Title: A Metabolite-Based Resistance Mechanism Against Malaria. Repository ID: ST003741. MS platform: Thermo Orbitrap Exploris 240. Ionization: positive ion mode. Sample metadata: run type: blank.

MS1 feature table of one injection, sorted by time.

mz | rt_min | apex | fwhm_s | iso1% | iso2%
216.9807 | 8.37 | 7.3e4 | 9 | - | -
96.9215 | 8.37 | 5.8e4 | 10 | - | -
187.9308 | 8.37 | 3.6e4 | 6 | - | -
235.9097 | 8.37 | 3.6e4 | 8 | - | -
189.9279 | 8.37 | 2.5e4 | 6 | - | -
176.9515 | 8.37 | 2.4e4 | 10 | - | -
139.0499 | 8.37 | 2.3e4 | 75 | - | -
285.7476 | 8.37 | 2.3e4 | 7 | - | -
381.7124 | 8.37 | 2.2e4 | 6 | - | -
228.9573 | 8.37 | 2.2e4 | 6 | - | -
283.7506 | 8.37 | 1.5e4 | 6 | - | -
380.7142 | 8.37 | 1.5e4 | 6 | - | -
213.8124 | 8.37 | 1.4e4 | 6 | - | -
284.7497 | 8.37 | 1.4e4 | 5 | - | -
383.7091 | 8.37 | 1.3e4 | 6 | - | -
282.7528 | 8.37 | 9.8e3 | 4 | - | -
218.1494 | 8.37 | 9.3e3 | 12 | - | -
233.9127 | 8.38 | 5.1e4 | 8 | - | -
287.1536 | 8.38 | 4.9e4 | 15 | - | -
192.8862 | 8.38 | 4.5e4 | 7 | - | -
209.8182 | 8.38 | 3.9e4 | 8 | - | -
308.8032 | 8.38 | 3.7e4 | 6 | - | -
122.0809 | 8.38 | 3.6e4 | 15 | - | -
194.8832 | 8.38 | 3.3e4 | 8 | - | -
342.7082 | 8.38 | 1.8e4 | 6 | - | -
344.7048 | 8.38 | 1.8e4 | 6 | - | -
254.8389 | 8.38 | 1.7e4 | 6 | - | -
400.6667 | 8.38 | 1.5e4 | 6 | - | -
382.7109 | 8.38 | 1.4e4 | 5 | - | -
178.9489 | 8.38 | 1.4e4 | 7 | - | -
195.1430 | 8.38 | 1.4e4 | 6 | - | -
230.9543 | 8.38 | 1.3e4 | 6 | - | -
187.1073 | 8.38 | 1.3e4 | 201 | - | -
379.7157 | 8.38 | 1.1e4 | 5 | - | -
150.1121 | 8.38 | 1.1e4 | 5 | - | -
286.7465 | 8.38 | 1.0e4 | 6 | - | -
155.1063 | 8.38 | 9.9e3 | 36 | - | -
196.1327 | 8.38 | 9.2e3 | 9 | - | -
69.0446 | 8.40 | 8.3e4 | 712 | - | -
310.8002 | 8.40 | 4.9e4 | 6 | - | -
305.1562 | 8.40 | 4.4e4 | 15 | - | -
325.7352 | 8.40 | 4.2e4 | 7 | - | -
250.8448 | 8.40 | 4.2e4 | 7 | - | -
267.7768 | 8.40 | 4.0e4 | 6 | - | -
324.7374 | 8.40 | 3.1e4 | 6 | - | -
208.8204 | 8.40 | 3.1e4 | 7 | - | -
343.7061 | 8.40 | 2.6e4 | 6 | - | -
210.8176 | 8.40 | 2.5e4 | 7 | - | -
218.9777 | 8.40 | 2.4e4 | 10 | - | -
403.6618 | 8.40 | 2.2e4 | 6 | - | -
98.9185 | 8.40 | 2.1e4 | 8 | - | -
345.7034 | 8.40 | 1.8e4 | 6 | - | -
341.7091 | 8.40 | 1.6e4 | 6 | - | -
331.7264 | 8.40 | 1.6e4 | 5 | - | -
262.0732 | 8.40 | 1.5e4 | 6 | - | -
722.9756 | 8.40 | 1.3e4 | 4 | - | -
249.8468 | 8.40 | 1.2e4 | 5 | - | -
251.8438 | 8.40 | 1.2e4 | 4 | - | -
296.2578 | 8.40 | 1.1e4 | 25 | - | -
393.3382 | 8.41 | 9.0e4 | 40 | - | -
327.7322 | 8.41 | 7.3e4 | 6 | - | -
269.7738 | 8.41 | 5.3e4 | 6 | - | -
329.7293 | 8.41 | 4.6e4 | 6 | - | -
326.7343 | 8.41 | 4.6e4 | 6 | - | -
198.8616 | 8.41 | 4.3e4 | 6 | - | -
252.8418 | 8.41 | 4.3e4 | 7 | - | -
211.8153 | 8.41 | 4.1e4 | 7 | - | -
268.7760 | 8.41 | 4.1e4 | 6 | - | -
259.1224 | 8.41 | 4.0e4 | 11 | - | -
385.6908 | 8.41 | 3.9e4 | 6 | - | -
384.6929 | 8.41 | 3.6e4 | 6 | - | -
387.6878 | 8.41 | 3.5e4 | 6 | - | -
386.6895 | 8.41 | 3.4e4 | 6 | - | -
266.7790 | 8.41 | 3.1e4 | 6 | - | -
138.9061 | 8.41 | 2.4e4 | 6 | - | -
271.7709 | 8.41 | 2.4e4 | 6 | - | -
383.6937 | 8.41 | 2.3e4 | 5 | - | -
401.6646 | 8.41 | 2.1e4 | 6 | - | -
388.6861 | 8.41 | 1.9e4 | 5 | - | -
389.6849 | 8.41 | 1.7e4 | 5 | - | -
332.3428 | 8.41 | 1.7e4 | 14 | - | -
330.7273 | 8.41 | 1.6e4 | 5 | - | -
382.6958 | 8.41 | 1.5e4 | 5 | - | -
460.6220 | 8.41 | 1.5e4 | 5 | - | -
455.6048 | 8.41 | 1.2e4 | 6 | - | -
332.3200 | 8.41 | 9.8e3 | 6 | - | -
192.1589 | 8.41 | 9.6e3 | 15 | - | -
196.8646 | 8.43 | 4.0e4 | 6 | - | -
328.7310 | 8.43 | 3.8e4 | 6 | - | -
256.8201 | 8.43 | 2.9e4 | 6 | - | -
312.7973 | 8.43 | 2.5e4 | 6 | - | -
445.6463 | 8.43 | 2.5e4 | 5 | - | -
270.7723 | 8.43 | 2.5e4 | 6 | - | -
443.6492 | 8.43 | 2.4e4 | 6 | - | -
442.6512 | 8.43 | 2.3e4 | 5 | - | -
309.8021 | 8.43 | 2.3e4 | 6 | - | -
444.6481 | 8.43 | 2.3e4 | 5 | - | -
312.7816 | 8.43 | 2.2e4 | 6 | - | -
254.8230 | 8.43 | 2.1e4 | 5 | - | -
176.9535 | 8.43 | 2.1e4 | 9 | - | -
